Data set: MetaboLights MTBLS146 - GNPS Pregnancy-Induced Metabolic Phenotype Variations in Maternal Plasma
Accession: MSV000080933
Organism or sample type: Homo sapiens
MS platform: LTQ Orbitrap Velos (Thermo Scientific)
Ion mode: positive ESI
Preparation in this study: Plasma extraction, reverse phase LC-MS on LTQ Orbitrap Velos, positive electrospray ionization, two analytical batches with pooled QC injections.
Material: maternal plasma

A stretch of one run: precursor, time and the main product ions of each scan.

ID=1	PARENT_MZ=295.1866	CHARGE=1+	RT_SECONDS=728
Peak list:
183.052: 97, 218.915: 8, 232.848: 100, 250.980: 7, 259.317: 7, 262.284: 7, 263.245: 19, 264.248: 7,
265.044: 15, 277.279: 52

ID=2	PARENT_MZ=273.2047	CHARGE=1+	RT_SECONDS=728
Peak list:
129.166: 6, 143.110: 70, 161.065: 100, 215.262: 3, 228.260: 4, 230.245: 3, 241.254: 15, 255.229: 3

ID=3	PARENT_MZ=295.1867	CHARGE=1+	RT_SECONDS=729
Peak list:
183.068: 67, 219.063: 7, 232.916: 100, 233.888: 6, 251.072: 7, 252.140: 6, 258.977: 7, 264.334: 8,
265.122: 10, 277.248: 36

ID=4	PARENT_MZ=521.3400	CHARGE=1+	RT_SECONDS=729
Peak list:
443.479: 2, 503.506: 100, 504.342: 6

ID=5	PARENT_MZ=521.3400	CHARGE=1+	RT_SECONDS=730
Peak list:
185.201: 7, 258.233: 3, 337.413: 2, 443.357: 3, 503.553: 100, 504.259: 5

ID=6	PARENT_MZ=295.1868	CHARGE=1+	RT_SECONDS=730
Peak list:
183.045: 75, 232.885: 100, 238.130: 6, 249.263: 7, 251.095: 9, 253.249: 5, 264.216: 8, 265.163: 15,
267.268: 9, 277.273: 41

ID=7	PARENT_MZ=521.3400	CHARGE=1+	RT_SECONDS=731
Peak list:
258.285: 2, 502.589: 100, 503.358: 68, 504.218: 5

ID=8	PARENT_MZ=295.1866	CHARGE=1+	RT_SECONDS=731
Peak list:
183.116: 42, 218.972: 4, 232.930: 100, 233.938: 7, 238.138: 4, 251.118: 8, 263.330: 14, 265.187: 13,
277.268: 28, 280.271: 5

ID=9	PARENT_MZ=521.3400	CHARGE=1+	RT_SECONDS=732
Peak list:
185.191: 8, 258.223: 4, 337.415: 2, 443.349: 3, 503.414: 100, 504.303: 4

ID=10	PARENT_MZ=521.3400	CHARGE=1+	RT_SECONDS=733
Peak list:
185.188: 4, 258.260: 2, 502.520: 100, 503.336: 85, 504.222: 4

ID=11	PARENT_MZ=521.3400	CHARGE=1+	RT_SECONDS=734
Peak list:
185.197: 4, 502.387: 66, 503.196: 100, 504.206: 3

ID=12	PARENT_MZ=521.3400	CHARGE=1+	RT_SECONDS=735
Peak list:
185.122: 6, 503.500: 100

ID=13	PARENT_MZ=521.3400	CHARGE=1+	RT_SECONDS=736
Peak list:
185.189: 3, 502.707: 100, 503.523: 38, 504.210: 2

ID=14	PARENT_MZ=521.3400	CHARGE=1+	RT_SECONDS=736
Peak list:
185.203: 3, 502.723: 100, 503.561: 45

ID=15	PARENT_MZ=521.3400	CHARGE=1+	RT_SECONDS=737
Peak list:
185.129: 3, 502.655: 100, 503.553: 47

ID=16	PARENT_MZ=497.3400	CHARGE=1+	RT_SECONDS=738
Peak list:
185.163: 5, 478.742: 100

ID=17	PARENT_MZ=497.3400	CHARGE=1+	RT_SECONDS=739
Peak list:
185.082: 12, 258.229: 2, 479.416: 100

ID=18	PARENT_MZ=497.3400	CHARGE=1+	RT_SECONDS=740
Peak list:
185.098: 12, 258.195: 3, 479.393: 100, 480.040: 4

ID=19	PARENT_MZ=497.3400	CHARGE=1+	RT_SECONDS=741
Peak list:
184.100: 100, 185.041: 7, 479.339: 67, 479.979: 3

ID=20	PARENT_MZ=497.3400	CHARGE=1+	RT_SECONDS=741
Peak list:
185.128: 3, 478.682: 100, 479.429: 39

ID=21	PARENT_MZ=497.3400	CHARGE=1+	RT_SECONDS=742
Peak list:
184.111: 26, 185.065: 2, 478.571: 100, 479.346: 27

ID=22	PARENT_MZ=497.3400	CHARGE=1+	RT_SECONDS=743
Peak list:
184.094: 100, 185.065: 9, 479.389: 82, 480.078: 4

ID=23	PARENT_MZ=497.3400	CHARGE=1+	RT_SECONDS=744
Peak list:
184.085: 100, 185.066: 7, 479.388: 75, 480.055: 3

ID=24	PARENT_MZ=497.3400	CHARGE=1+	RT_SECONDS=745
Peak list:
185.096: 3, 478.671: 100, 479.508: 29

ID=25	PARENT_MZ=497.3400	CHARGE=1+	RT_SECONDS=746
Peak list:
184.121: 86, 185.112: 8, 479.373: 100, 480.197: 4

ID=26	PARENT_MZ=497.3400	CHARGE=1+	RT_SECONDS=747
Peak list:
185.138: 3, 478.680: 100

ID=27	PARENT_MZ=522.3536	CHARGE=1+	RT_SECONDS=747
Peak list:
504.423: 100, 505.068: 58

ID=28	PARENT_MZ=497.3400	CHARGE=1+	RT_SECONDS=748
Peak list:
184.137: 31, 185.107: 2, 478.667: 100, 479.407: 25

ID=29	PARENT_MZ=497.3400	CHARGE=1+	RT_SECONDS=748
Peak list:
184.085: 100, 185.091: 8, 479.395: 94, 480.051: 3

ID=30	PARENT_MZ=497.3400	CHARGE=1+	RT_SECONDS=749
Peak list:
185.087: 3, 478.666: 100, 479.393: 25

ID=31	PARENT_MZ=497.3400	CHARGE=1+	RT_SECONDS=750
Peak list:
184.089: 48, 185.086: 5, 478.433: 100, 479.346: 59, 479.964: 3

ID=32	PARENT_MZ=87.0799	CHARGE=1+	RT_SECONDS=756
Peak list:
55.055: 100, 69.048: 11

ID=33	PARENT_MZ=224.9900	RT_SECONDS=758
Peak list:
167.000: 12, 168.151: 23, 179.155: 2, 180.976: 46, 193.155: 4, 194.957: 18, 197.022: 100, 198.045: 3,
207.227: 3, 210.141: 3

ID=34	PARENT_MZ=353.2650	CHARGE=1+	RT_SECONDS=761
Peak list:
293.091: 67, 307.354: 42, 308.371: 42, 309.264: 40, 310.275: 35, 321.225: 62, 322.970: 89, 325.150: 71,
335.381: 100, 336.401: 37

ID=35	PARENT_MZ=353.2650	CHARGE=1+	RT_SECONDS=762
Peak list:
293.025: 87, 294.233: 23, 307.254: 20, 309.169: 38, 311.113: 21, 320.282: 52, 321.360: 42, 323.131: 57,
324.967: 67, 335.405: 100

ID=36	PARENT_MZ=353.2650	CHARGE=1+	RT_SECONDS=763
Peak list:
279.239: 29, 292.971: 65, 309.186: 62, 310.045: 40, 311.025: 40, 320.279: 41, 321.220: 60, 323.073: 100,
325.116: 73, 335.322: 71

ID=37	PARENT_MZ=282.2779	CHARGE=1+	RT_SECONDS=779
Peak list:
95.130: 7, 135.159: 9, 149.098: 12, 151.195: 5, 163.173: 9, 184.155: 6, 191.215: 6, 198.197: 5,
226.263: 5, 247.310: 100

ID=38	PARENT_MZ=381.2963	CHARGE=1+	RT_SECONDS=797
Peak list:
269.138: 42, 291.216: 22, 293.199: 21, 321.331: 22, 325.059: 41, 337.375: 27, 349.261: 75, 350.218: 34,
363.422: 100, 372.114: 43

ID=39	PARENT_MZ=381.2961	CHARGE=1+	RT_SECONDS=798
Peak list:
211.200: 26, 267.835: 33, 269.082: 34, 293.328: 30, 325.277: 56, 335.233: 100, 336.324: 46, 349.389: 89,
362.315: 26, 372.379: 50

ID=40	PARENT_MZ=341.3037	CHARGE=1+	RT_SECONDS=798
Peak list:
103.142: 45, 117.132: 39, 151.189: 100, 165.182: 58, 173.172: 37, 179.225: 44, 193.220: 41, 215.254: 64,
229.286: 45, 325.130: 42

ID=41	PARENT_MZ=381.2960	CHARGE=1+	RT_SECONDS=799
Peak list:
269.048: 25, 283.298: 18, 321.179: 23, 323.370: 18, 325.242: 39, 335.291: 100, 336.373: 59, 338.202: 19,
349.165: 43, 363.421: 56

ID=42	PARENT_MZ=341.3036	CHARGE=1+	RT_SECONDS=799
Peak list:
123.162: 23, 137.163: 15, 151.136: 6, 187.120: 4, 193.179: 4, 201.140: 5, 215.211: 4, 249.305: 9,
285.334: 100, 309.296: 5

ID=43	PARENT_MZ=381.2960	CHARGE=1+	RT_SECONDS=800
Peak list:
235.247: 29, 269.024: 57, 293.266: 23, 305.343: 32, 306.672: 18, 321.363: 29, 325.228: 52, 349.272: 100,
350.018: 18, 353.350: 22

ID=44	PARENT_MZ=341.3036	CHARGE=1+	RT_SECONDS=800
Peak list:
123.152: 23, 137.143: 15, 151.153: 7, 165.183: 5, 179.160: 3, 201.232: 4, 215.191: 4, 267.328: 24,
285.351: 100, 309.288: 5

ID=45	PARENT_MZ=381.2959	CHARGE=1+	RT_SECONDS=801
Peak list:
253.281: 15, 269.194: 29, 320.667: 19, 325.320: 22, 333.401: 15, 336.385: 49, 337.976: 25, 349.302: 100,
364.375: 14, 371.750: 15

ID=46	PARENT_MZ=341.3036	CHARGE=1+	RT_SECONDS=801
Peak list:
103.115: 17, 123.151: 100, 125.140: 20, 137.166: 60, 151.176: 36, 165.200: 22, 167.199: 12, 187.161: 13,
201.196: 14, 309.303: 16

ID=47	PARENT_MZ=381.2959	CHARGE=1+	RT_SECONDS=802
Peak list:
210.131: 60, 269.161: 46, 291.209: 21, 321.396: 60, 325.189: 61, 335.382: 45, 337.385: 25, 349.223: 98,
363.396: 100, 372.310: 22

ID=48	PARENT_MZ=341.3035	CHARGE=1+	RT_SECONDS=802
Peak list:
109.134: 27, 111.142: 16, 123.124: 24, 125.115: 5, 137.127: 13, 151.160: 7, 201.140: 4, 267.319: 26,
285.334: 100, 309.313: 5

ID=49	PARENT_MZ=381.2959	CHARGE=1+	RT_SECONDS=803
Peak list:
269.140: 58, 291.283: 31, 293.208: 31, 309.287: 31, 325.201: 33, 337.103: 35, 349.403: 67, 354.387: 26,
363.324: 100, 364.293: 34

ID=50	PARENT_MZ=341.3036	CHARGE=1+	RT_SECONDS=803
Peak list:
109.141: 24, 111.146: 16, 123.134: 19, 137.139: 14, 151.157: 7, 201.200: 4, 215.220: 4, 249.308: 9,
267.329: 25, 285.329: 100

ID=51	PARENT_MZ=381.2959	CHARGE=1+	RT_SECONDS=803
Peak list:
210.132: 51, 213.218: 24, 242.307: 30, 269.115: 29, 323.744: 54, 335.356: 100, 336.346: 37, 351.024: 33,
363.340: 98, 372.430: 32

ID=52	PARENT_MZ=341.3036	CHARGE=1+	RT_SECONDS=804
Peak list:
123.164: 88, 137.183: 61, 151.187: 31, 173.183: 13, 187.153: 19, 201.199: 20, 215.218: 19, 267.331: 100,
309.368: 17, 323.343: 13

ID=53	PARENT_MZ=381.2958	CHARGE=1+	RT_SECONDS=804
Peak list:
265.295: 29, 269.182: 46, 321.340: 97, 322.262: 31, 325.331: 39, 335.310: 64, 336.381: 100, 349.283: 42,
363.270: 84, 372.139: 36

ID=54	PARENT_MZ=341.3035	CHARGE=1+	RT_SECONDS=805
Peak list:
109.139: 28, 123.125: 23, 137.144: 15, 165.195: 4, 187.126: 4, 215.178: 6, 229.209: 4, 249.289: 9,
267.330: 25, 285.298: 100

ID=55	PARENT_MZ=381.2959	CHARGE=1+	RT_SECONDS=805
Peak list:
109.024: 17, 269.085: 25, 321.269: 41, 325.156: 50, 335.208: 48, 336.397: 36, 349.261: 51, 351.330: 20,
353.254: 16, 363.382: 100

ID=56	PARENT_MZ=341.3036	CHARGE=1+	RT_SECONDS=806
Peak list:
109.142: 87, 111.131: 59, 123.138: 87, 137.119: 49, 151.144: 26, 187.132: 16, 201.159: 14, 215.224: 15,
249.305: 38, 267.311: 100

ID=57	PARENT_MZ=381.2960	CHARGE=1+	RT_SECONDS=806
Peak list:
263.298: 10, 269.269: 18, 291.156: 22, 293.361: 9, 321.309: 42, 325.280: 18, 336.343: 47, 345.325: 13,
349.411: 36, 363.408: 100

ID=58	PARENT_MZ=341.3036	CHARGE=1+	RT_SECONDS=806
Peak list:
109.122: 26, 111.151: 16, 123.147: 23, 137.142: 14, 151.141: 7, 215.272: 5, 249.294: 9, 267.321: 21,
285.353: 100, 309.274: 5

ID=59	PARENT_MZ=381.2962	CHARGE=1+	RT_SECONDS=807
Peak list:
269.102: 38, 283.304: 35, 321.279: 93, 322.024: 33, 325.298: 40, 335.330: 77, 336.354: 49, 337.861: 24,
345.367: 37, 349.296: 100

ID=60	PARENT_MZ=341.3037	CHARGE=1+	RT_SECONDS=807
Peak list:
103.075: 14, 109.136: 100, 123.156: 82, 125.154: 21, 137.154: 49, 151.165: 29, 201.207: 19, 215.186: 17,
229.223: 14, 309.382: 13
